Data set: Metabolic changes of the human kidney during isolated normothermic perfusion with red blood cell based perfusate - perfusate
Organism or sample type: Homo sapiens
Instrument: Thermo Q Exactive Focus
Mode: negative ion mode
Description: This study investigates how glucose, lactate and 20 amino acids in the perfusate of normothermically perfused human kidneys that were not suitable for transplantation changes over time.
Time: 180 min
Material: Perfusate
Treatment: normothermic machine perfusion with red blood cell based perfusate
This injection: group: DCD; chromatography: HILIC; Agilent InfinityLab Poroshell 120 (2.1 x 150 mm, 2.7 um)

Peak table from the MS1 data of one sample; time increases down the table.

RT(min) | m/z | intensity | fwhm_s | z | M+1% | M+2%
8.32 | 227.077 | 9.4e4 | 19 | - | - | -
8.32 | 310.114 | 7.3e4 | 7 | - | - | -
8.32 | 162.893 | 3.3e4 | 57 | - | - | -
8.33 | 263.075 | 6.4e4 | 24 | - | - | -
8.33 | 168.089 | 3.1e4 | 42 | - | - | -
8.34 | 279.089 | 1.5e5 | 29 | - | - | -
8.35 | 370.140 | 1.7e5 | 18 | - | - | -
8.35 | 306.993 | 4.7e4 | 28 | - | - | -
8.36 | 183.076 | 1.2e5 | 25 | - | - | -
8.36 | 203.053 | 7.3e4 | 27 | - | - | -
8.36 | 838.838 | 4.8e4 | 14 | - | - | -
8.36 | 375.058 | 3.0e4 | 25 | - | - | -
8.37 | 284.049 | 9.6e4 | 28 | - | - | -
8.37 | 312.166 | 3.9e4 | 25 | - | - | -
8.37 | 363.150 | 3.3e4 | 18 | - | - | -
8.38 | 344.135 | 1.2e5 | 34 | - | - | -
8.38 | 215.129 | 4.9e4 | 9 | - | - | -
8.38 | 346.150 | 5.5e4 | 20 | - | - | -
8.39 | 310.150 | 1.1e5 | 29 | 1 | 15 | -
8.39 | 127.076 | 7.3e4 | 9 | - | - | -
8.39 | 147.045 | 5.3e4 | 14 | - | - | -
8.39 | 299.007 | 3.9e4 | 28 | - | - | -
8.39 | 365.120 | 3.8e4 | 7 | - | - | -
8.40 | 125.900 | 4.3e4 | 11 | - | - | -
8.41 | 172.069 | 4.8e4 | 7 | - | - | -
8.42 | 280.997 | 8.2e4 | 29 | - | - | -
8.42 | 246.072 | 3.0e4 | 17 | - | - | -
8.43 | 141.067 | 3.4e4 | 23 | - | - | -
8.44 | 180.957 | 4.1e4 | 94 | - | - | -
8.48 | 125.900 | 4.7e4 | 9 | - | - | -
8.50 | 119.070 | 3.1e4 | 3 | - | - | -
8.60 | 173.045 | 4.3e4 | 10 | - | - | -
8.61 | 417.173 | 4.2e4 | 18 | - | - | -
8.62 | 140.986 | 7.9e4 | 25 | - | - | -
8.62 | 212.090 | 7.8e4 | 22 | - | - | -
8.62 | 213.004 | 4.0e4 | 93 | - | - | -
8.63 | 125.900 | 3.1e4 | 4 | - | - | -
8.65 | 187.072 | 2.0e5 | 21 | - | - | -
8.65 | 226.075 | 5.8e4 | 15 | - | - | -
8.65 | 155.874 | 4.4e4 | 69 | - | - | -
8.67 | 250.068 | 4.5e4 | 23 | - | - | -
8.67 | 244.056 | 3.2e4 | 18 | - | - | -
8.69 | 171.077 | 5.4e4 | 31 | - | - | -
8.69 | 125.900 | 4.2e4 | 4 | - | - | -
8.72 | 183.088 | 3.1e4 | 23 | - | - | -
8.74 | 116.035 | 5.4e4 | 16 | - | - | -
8.76 | 249.046 | 5.3e4 | 17 | - | - | -
8.76 | 125.900 | 3.8e4 | 7 | - | - | -
8.76 | 182.997 | 3.0e4 | 10 | - | - | -
8.76 | 240.871 | 3.0e4 | 54 | - | - | -
8.78 | 140.986 | 7.9e4 | 11 | - | - | -
8.81 | 186.017 | 3.1e4 | 28 | - | - | -
8.82 | 201.113 | 4.0e4 | 19 | - | - | -
8.85 | 140.986 | 7.6e4 | 2 | - | - | -
8.85 | 125.900 | 3.7e4 | 4 | - | - | -
8.87 | 285.086 | 6.8e4 | 12 | - | - | -
8.87 | 383.146 | 3.5e4 | 10 | - | - | -
8.88 | 490.168 | 6.2e4 | 10 | - | - | -
8.88 | 116.051 | 3.7e4 | 13 | - | - | -
8.88 | 225.064 | 3.6e4 | 7 | - | - | -
8.88 | 299.070 | 6.5e4 | 12 | - | - | -
8.90 | 119.000 | 3.6e4 | 24 | - | - | -
8.90 | 225.064 | 3.6e4 | 7 | - | - | -
8.91 | 158.061 | 8.9e4 | 16 | - | - | -
8.91 | 129.019 | 5.2e4 | 79 | - | - | -
8.92 | 140.986 | 9.6e4 | 7 | - | - | -
8.93 | 144.045 | 5.9e4 | 16 | - | - | -
8.94 | 134.973 | 3.0e4 | 53 | - | - | -
8.94 | 125.900 | 3.6e4 | 11 | - | - | -
8.99 | 119.070 | 3.1e4 | 5 | - | - | -
9.01 | 140.986 | 8.9e4 | 4 | - | - | -
9.03 | 119.001 | 3.5e4 | 12 | - | - | -
9.06 | 328.107 | 8.6e4 | 18 | - | - | -
9.06 | 230.047 | 6.2e4 | 18 | - | - | -
9.06 | 339.093 | 4.0e4 | 25 | - | - | -
9.06 | 330.122 | 3.1e4 | 20 | - | - | -
9.07 | 98.967 | 1.1e5 | 47 | - | - | -
9.07 | 130.957 | 3.5e4 | 79 | - | - | -
9.07 | 435.130 | 2.9e4 | 17 | - | - | -
9.08 | 125.900 | 3.1e4 | 4 | - | - | -
9.09 | 176.984 | 7.3e4 | 104 | - | - | -
9.10 | 140.986 | 9.3e4 | 5 | - | - | -
9.10 | 154.966 | 1.9e5 | 13 | - | - | -
9.10 | 188.036 | 2.9e4 | 13 | - | - | -
9.12 | 244.032 | 4.6e4 | 14 | - | - | -
9.12 | 243.135 | 7.4e4 | 42 | 1 | 14 | -
9.12 | 306.131 | 5.1e4 | 37 | - | - | -
9.12 | 233.021 | 3.5e4 | 13 | - | - | -
9.14 | 140.986 | 1.0e5 | 12 | - | - | -
9.14 | 119.001 | 3.4e4 | 2 | - | - | -
9.15 | 96.986 | 6.0e4 | 42 | - | - | -
9.16 | 214.022 | 5.9e4 | 49 | - | - | -
9.18 | 119.000 | 4.0e4 | 8 | - | - | -
9.23 | 119.069 | 3.9e4 | 14 | - | - | -
9.24 | 402.089 | 5.0e4 | 21 | - | - | -
9.29 | 292.115 | 1.1e5 | 31 | - | - | -
9.30 | 185.057 | 9.2e4 | 15 | - | - | -
9.32 | 209.041 | 4.0e4 | 33 | - | - | -
9.33 | 490.177 | 4.9e4 | 17 | 1 | 32 | -
9.33 | 236.052 | 3.8e4 | 21 | - | - | -
